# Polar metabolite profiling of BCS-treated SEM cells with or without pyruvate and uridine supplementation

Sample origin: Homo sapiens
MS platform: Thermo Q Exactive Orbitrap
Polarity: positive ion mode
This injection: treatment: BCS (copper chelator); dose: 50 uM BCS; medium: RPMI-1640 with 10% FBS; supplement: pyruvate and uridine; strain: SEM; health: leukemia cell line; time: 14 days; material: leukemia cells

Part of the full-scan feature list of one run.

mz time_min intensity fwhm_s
344.057 13.66 3.0e6 11
171.149 13.69 1.0e6 23
100.087 13.77 8.7e5 43
175.119 13.79 9.6e5 5
171.149 13.84 1.0e6 12
175.119 14.08 3.7e7 14
185.127 14.13 1.7e7 22
184.124 14.13 7.8e5 22
118.086 14.15 1.8e6 185
171.149 14.15 1.1e6 14
74.096 14.18 1.8e6 140
114.091 14.39 9.3e5 226
171.149 14.44 1.0e6 17
171.149 14.59 1.0e6 9
171.149 15.35 1.1e6 214
164.103 17.04 6.6e5 53
165.087 17.17 7.6e5 9
118.086 17.38 1.6e6 140
165.087 17.38 1.4e6 13
128.947 17.94 1.2e6 22
128.992 17.97 6.6e5 31
130.957 17.99 2.0e6 10
623.823 17.99 1.1e6 22
694.840 17.99 6.4e5 23
381.876 18.02 1.4e6 25
749.792 18.02 1.0e6 20
791.786 18.02 9.9e5 20
910.717 18.02 7.1e5 23
740.779 18.02 6.0e5 19
658.770 18.04 6.8e6 23
592.800 18.04 6.1e6 23
636.787 18.04 5.9e6 23
420.865 18.04 3.6e6 23
764.729 18.04 3.0e6 23
354.893 18.04 2.6e6 25
235.920 18.04 2.2e6 29
275.912 18.04 2.1e6 28
826.733 18.04 2.0e6 20
760.784 18.04 1.6e6 23
954.676 18.04 1.4e6 20
990.752 18.04 1.4e6 22
950.730 18.04 1.3e6 20
932.699 18.04 1.1e6 20
581.835 18.04 1.1e6 20
707.804 18.04 1.0e6 20
342.884 18.04 1.0e6 25
603.818 18.04 8.5e5 22
519.838 18.04 6.9e5 19
128.914 18.04 6.9e5 15
822.788 18.06 2.2e6 22
605.790 18.06 1.5e6 19
727.814 18.06 1.1e6 16
848.710 18.06 1.0e6 18
864.775 18.06 9.9e5 16
813.769 18.06 9.4e5 13
769.803 18.06 9.2e5 19
875.767 18.06 9.1e5 21
466.839 18.06 9.0e5 15
731.746 18.06 8.5e5 22
855.756 18.06 8.5e5 18
667.790 18.06 7.6e5 16
895.777 18.06 6.6e5 16
234.929 18.06 6.3e5 12
168.946 18.09 3.2e7 31
424.862 18.09 1.2e7 25
402.880 18.09 1.0e7 26
530.827 18.09 6.4e6 23
508.845 18.09 5.5e6 23
464.880 18.09 4.4e6 28
632.842 18.09 2.6e6 22
526.882 18.09 2.3e6 26
548.865 18.09 2.3e6 26
804.752 18.09 2.2e6 23
906.769 18.09 2.0e6 19
716.823 18.09 1.9e6 23
212.935 18.09 1.7e6 28
928.753 18.09 1.7e6 20
276.913 18.09 1.4e6 25
625.781 18.09 1.3e6 19
665.816 18.09 1.2e6 20
678.760 18.09 1.2e6 19
800.805 18.09 1.1e6 22
696.813 18.09 1.1e6 20
718.796 18.09 1.1e6 19
711.749 18.09 1.1e6 20
656.798 18.09 1.0e6 20
870.693 18.09 9.5e5 18
833.780 18.09 9.5e5 19
499.826 18.09 9.3e5 20
561.825 18.09 8.2e5 22
709.777 18.09 7.3e5 15
583.808 18.09 6.5e5 19
643.833 18.09 6.4e5 23
610.859 18.09 6.3e5 25
128.953 18.11 2.8e8 31
234.917 18.11 9.4e7 29
274.910 18.11 8.9e7 28
340.880 18.11 5.0e7 26
380.872 18.11 3.4e7 26
446.844 18.11 2.6e7 23
486.837 18.11 1.6e7 23
552.810 18.11 1.5e7 23
208.938 18.11 7.7e6 31
314.901 18.11 6.2e6 26
296.917 18.11 6.1e6 29
592.826 18.11 5.3e6 23
614.805 18.11 5.2e6 23
486.863 18.11 4.9e6 26
720.769 18.11 3.1e6 23
698.759 18.11 2.2e6 23
358.891 18.11 1.5e6 25
844.765 18.11 1.4e6 22
541.819 18.11 1.3e6 23
612.832 18.11 9.7e5 20
866.752 18.11 9.5e5 19
729.787 18.11 9.4e5 18
685.821 18.11 8.2e5 20
550.837 18.11 7.9e5 19
917.762 18.11 7.9e5 20
853.784 18.11 6.8e5 18
526.830 18.11 5.9e5 22
318.898 18.14 1.3e7 28
570.843 18.14 4.9e6 23
654.825 18.14 4.2e6 23
782.767 18.14 2.7e6 22
738.806 18.14 2.2e6 22
742.752 18.14 1.6e6 23
236.921 18.14 1.3e6 29
884.786 18.14 1.1e6 20
634.814 18.14 1.0e6 19
382.877 18.14 8.4e5 26
811.796 18.14 7.6e5 20
886.758 18.14 7.5e5 19
939.744 18.14 7.2e5 19
676.803 18.16 4.0e6 23
698.785 18.16 3.8e6 23
252.928 18.16 3.2e6 31
128.957 18.16 1.6e6 26
128.960 18.16 1.0e6 26
780.794 18.16 9.5e5 19
687.794 18.16 9.0e5 22
802.777 18.16 6.6e5 22
897.750 18.16 6.5e5 18
118.086 18.19 1.3e6 13
594.800 18.19 8.0e5 22
771.775 18.19 7.0e5 22
488.840 18.19 6.1e5 22
128.949 18.21 2.1e6 26
114.091 18.21 1.0e6 130
968.767 18.21 1.0e6 20
645.806 18.21 6.7e5 22
959.749 18.21 6.2e5 19
74.096 18.26 1.1e6 110
290.883 18.48 2.2e6 11
356.854 18.48 1.0e6 12
396.846 18.48 8.3e5 11
250.891 18.51 3.2e6 11
144.927 18.53 1.4e7 12
184.920 18.53 1.6e6 11
306.857 18.56 9.4e5 9
78.955 18.58 1.6e6 15
266.865 18.58 1.6e6 9
200.894 18.61 9.3e5 12
160.901 18.64 1.0e7 17
282.839 18.64 1.2e6 11
298.812 18.69 9.4e5 20
216.867 18.69 6.9e5 15
94.929 18.71 3.5e6 20
176.875 18.74 8.2e6 17
128.953 19.44 2.4e6 6
212.095 19.60 1.4e6 95
118.086 19.62 1.5e6 104
